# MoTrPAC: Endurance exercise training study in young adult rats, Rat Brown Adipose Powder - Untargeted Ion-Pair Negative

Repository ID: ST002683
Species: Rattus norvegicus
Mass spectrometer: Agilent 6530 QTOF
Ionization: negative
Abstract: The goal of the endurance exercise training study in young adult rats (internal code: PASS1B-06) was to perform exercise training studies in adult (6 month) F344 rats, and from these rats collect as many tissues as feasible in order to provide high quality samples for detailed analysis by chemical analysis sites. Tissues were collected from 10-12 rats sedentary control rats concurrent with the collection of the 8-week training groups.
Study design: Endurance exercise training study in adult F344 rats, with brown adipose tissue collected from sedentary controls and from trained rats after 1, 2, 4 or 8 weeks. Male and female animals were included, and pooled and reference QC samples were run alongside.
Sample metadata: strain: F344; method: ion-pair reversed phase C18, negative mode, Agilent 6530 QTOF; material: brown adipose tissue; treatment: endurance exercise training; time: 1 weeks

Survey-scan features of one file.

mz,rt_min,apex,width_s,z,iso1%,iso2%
529.175,2.35,5.5e3,13,-,-,-
446.066,2.35,3.6e3,28,-,-,-
472.054,2.35,3.3e3,25,-,-,-
547.149,2.35,3.2e3,12,-,-,-
599.143,2.35,3.0e3,22,1,53,-
625.132,2.35,2.6e3,21,-,-,-
705.136,2.35,2.5e3,12,-,-,-
781.123,2.35,2.3e3,15,-,-,-
687.161,2.35,2.2e3,22,-,-,-
770.186,2.35,2.2e3,18,-,-,-
294.095,2.36,8.4e3,23,-,-,-
541.129,2.36,7.5e3,12,1,29,-
465.145,2.36,5.0e3,12,-,-,-
676.233,2.36,4.3e3,10,-,-,-
218.111,2.36,4.3e3,11,-,-,-
464.037,2.36,3.8e3,22,-,-,-
517.139,2.36,3.6e3,10,-,-,-
688.187,2.36,3.4e3,9,-,-,-
467.140,2.36,3.1e3,17,-,-,-
670.214,2.36,2.7e3,11,-,-,-
847.281,2.36,2.6e3,7,-,-,-
466.034,2.36,2.3e3,15,-,-,-
539.126,2.36,2.2e3,8,-,-,-
460.127,2.36,2.2e3,17,-,-,-
221.085,2.36,2.1e3,7,-,-,-
423.083,2.38,6.3e3,9,1,33,-
524.264,2.38,5.5e3,8,-,-,-
694.205,2.38,5.0e3,9,-,-,-
383.142,2.38,4.7e3,8,-,-,-
677.255,2.38,4.2e3,5,-,-,-
246.028,2.38,4.0e3,23,-,-,-
535.109,2.38,3.7e3,15,-,-,-
588.212,2.38,3.4e3,9,-,-,-
606.182,2.38,3.0e3,7,-,-,-
534.215,2.38,3.0e3,8,-,-,-
818.381,2.38,2.9e3,6,-,-,-
456.119,2.38,2.8e3,8,-,-,-
691.293,2.38,2.6e3,6,-,-,-
682.256,2.38,2.4e3,9,-,-,-
524.159,2.38,2.4e3,18,-,-,-
437.033,2.38,2.4e3,6,-,-,-
317.102,2.38,2.4e3,10,-,-,-
747.211,2.38,2.3e3,5,-,-,-
375.122,2.38,2.2e3,8,-,-,-
385.047,2.38,2.2e3,15,-,-,-
463.142,2.38,2.1e3,11,-,-,-
394.071,2.38,2.0e3,25,-,-,-
601.271,2.40,1.0e4,6,1,31,42
665.303,2.40,8.6e3,8,1,38,-
380.176,2.40,8.1e3,7,-,-,-
136.107,2.40,7.8e3,9,-,-,-
536.219,2.40,7.5e3,7,1,30,41
742.395,2.40,7.5e3,6,1,26,-
671.323,2.40,7.4e3,7,1,27,-
607.293,2.40,7.4e3,6,1,35,42
683.275,2.40,7.1e3,7,1,34,47
215.065,2.40,7.1e3,10,-,-,-
595.338,2.40,6.9e3,7,-,-,-
454.215,2.40,6.7e3,7,-,-,-
736.377,2.40,6.1e3,6,1,36,-
588.114,2.40,5.6e3,7,1,44,54
754.348,2.40,5.0e3,6,1,48,60
277.084,2.40,4.9e3,8,-,-,-
576.160,2.40,4.7e3,8,1,44,-
765.279,2.40,4.6e3,8,1,38,48
689.296,2.40,4.6e3,6,-,-,-
747.306,2.40,4.3e3,8,-,-,-
760.367,2.40,4.2e3,6,-,-,-
453.195,2.40,4.0e3,10,-,-,-
435.037,2.40,3.7e3,9,-,-,-
741.191,2.40,3.7e3,6,-,-,-
836.351,2.40,3.6e3,6,-,-,-
748.415,2.40,3.2e3,6,-,-,-
606.275,2.40,3.2e3,7,-,-,-
549.215,2.40,3.0e3,8,-,-,-
303.042,2.40,3.0e3,7,-,-,-
677.340,2.40,2.9e3,8,-,-,-
776.207,2.40,2.9e3,11,-,-,-
759.258,2.40,2.9e3,7,-,-,-
456.212,2.40,2.9e3,5,-,-,-
605.285,2.40,2.8e3,5,-,-,-
842.371,2.40,2.8e3,6,-,-,-
358.235,2.40,2.7e3,11,-,-,-
288.180,2.40,2.7e3,8,-,-,-
613.311,2.40,2.7e3,4,-,-,-
432.031,2.40,2.6e3,8,-,-,-
110.025,2.40,2.6e3,13,-,-,-
907.422,2.40,2.4e3,4,-,-,-
482.011,2.40,2.4e3,20,-,-,-
729.237,2.40,2.3e3,7,-,-,-
895.473,2.40,2.3e3,4,-,-,-
681.271,2.40,2.3e3,5,-,-,-
741.287,2.40,2.3e3,7,-,-,-
830.333,2.40,2.3e3,5,-,-,-
384.147,2.40,2.3e3,12,-,-,-
446.191,2.40,2.2e3,5,-,-,-
748.322,2.40,2.2e3,6,-,-,-
385.141,2.40,2.2e3,11,-,-,-
558.162,2.40,2.1e3,6,-,-,-
445.193,2.40,2.1e3,4,-,-,-
